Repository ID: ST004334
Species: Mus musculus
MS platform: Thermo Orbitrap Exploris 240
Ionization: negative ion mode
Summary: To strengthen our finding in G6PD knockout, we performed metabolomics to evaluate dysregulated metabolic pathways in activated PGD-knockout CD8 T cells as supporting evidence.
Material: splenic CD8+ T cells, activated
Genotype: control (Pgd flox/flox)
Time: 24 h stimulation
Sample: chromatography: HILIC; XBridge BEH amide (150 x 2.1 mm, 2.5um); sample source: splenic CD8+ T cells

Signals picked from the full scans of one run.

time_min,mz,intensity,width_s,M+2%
13.27,378.974,3.9e4,21,-
13.27,329.974,3.0e4,25,-
13.27,510.045,2.9e4,6,-
13.30,302.534,3.2e5,6,-
13.30,608.082,2.7e5,6,15
13.30,74.025,2.7e5,8,-
13.30,303.537,1.2e5,6,-
13.30,353.076,4.1e4,7,-
13.30,441.036,3.3e4,7,-
13.32,419.054,2.6e5,6,-
13.32,251.980,2.3e5,11,-
13.32,251.964,1.1e5,19,-
13.32,110.985,8.1e4,8,-
13.32,418.954,4.8e4,8,-
13.32,344.004,4.3e4,10,-
13.32,232.883,3.6e4,5,-
13.32,213.017,3.1e4,11,-
13.32,253.964,2.8e4,18,-
13.34,285.918,3.2e5,5,-
13.34,195.927,2.8e5,5,-
13.34,196.931,2.6e5,5,-
13.34,196.885,2.5e5,5,-
13.34,98.964,1.5e5,5,-
13.34,97.959,1.4e5,5,-
13.34,314.877,1.4e5,5,-
13.34,254.894,1.3e5,5,-
13.34,194.922,1.2e5,5,-
13.34,287.913,1.1e5,5,-
13.34,383.883,1.1e5,5,-
13.34,222.135,8.5e4,23,-
13.34,194.932,8.3e4,5,-
13.34,346.054,8.2e4,8,-
13.34,336.859,8.2e4,7,-
13.34,387.034,7.7e4,7,-
13.34,178.963,7.6e4,7,-
13.34,175.937,5.5e4,5,-
13.34,218.905,4.8e4,5,-
13.34,194.920,4.5e4,5,-
13.34,385.879,4.4e4,5,-
13.34,118.942,4.1e4,7,-
13.34,176.934,4.0e4,5,-
13.34,289.068,4.0e4,8,-
13.34,866.356,3.9e4,6,-
13.34,230.982,3.8e4,5,-
13.34,187.025,3.5e4,7,-
13.37,111.009,4.8e5,7,-
13.37,268.974,1.6e5,5,-
13.37,326.925,8.0e4,5,-
13.37,189.052,6.4e4,8,-
13.37,312.016,6.2e4,5,-
13.37,227.691,5.8e4,8,-
13.37,452.030,5.6e4,5,-
13.37,284.969,4.5e4,5,-
13.39,168.991,5.8e5,5,10
13.39,242.080,5.2e5,5,-
13.39,171.007,4.9e5,10,5
13.39,268.916,2.1e5,7,-
13.39,229.998,1.1e5,11,-
13.39,389.132,6.8e4,7,-
13.39,131.083,6.5e4,8,-
13.39,303.013,5.2e4,7,-
13.39,326.980,3.6e4,5,-
13.39,389.049,3.4e4,7,-
13.39,346.892,2.7e4,5,-
13.41,302.029,1.0e5,7,-
13.41,320.056,9.8e4,18,-
13.41,318.096,9.7e4,7,-
13.41,174.088,8.0e4,10,-
13.41,246.968,5.5e4,7,-
13.41,338.987,4.5e4,5,-
13.41,139.040,4.1e4,7,-
13.41,304.044,3.6e4,6,-
13.41,270.932,3.0e4,7,-
13.43,291.084,5.2e5,6,-
13.43,125.900,3.1e5,16,-
13.43,567.055,3.1e5,7,13
13.43,236.988,2.8e5,11,41
13.43,229.012,1.2e5,20,10
13.43,210.029,7.6e4,6,-
13.43,314.966,7.1e4,10,-
13.43,235.992,6.6e4,11,-
13.43,175.025,4.7e4,7,-
13.46,329.031,4.9e5,6,-
13.46,354.060,3.8e5,8,4
13.46,313.045,2.5e5,9,14
13.46,143.916,1.2e5,14,-
13.46,307.955,8.2e4,25,-
13.46,231.956,6.3e4,9,-
13.46,143.976,6.1e4,9,-
13.46,159.078,6.0e4,8,-
13.46,164.012,6.0e4,6,-
13.46,272.000,4.5e4,21,-
13.46,274.105,3.7e4,8,-
13.46,587.030,3.4e4,6,-
13.46,279.035,3.3e4,12,-
13.46,247.843,3.3e4,28,-
13.46,245.845,2.8e4,28,-
13.46,305.045,2.8e4,43,-
13.46,323.029,2.8e4,12,-
13.48,116.929,3.1e5,33,-
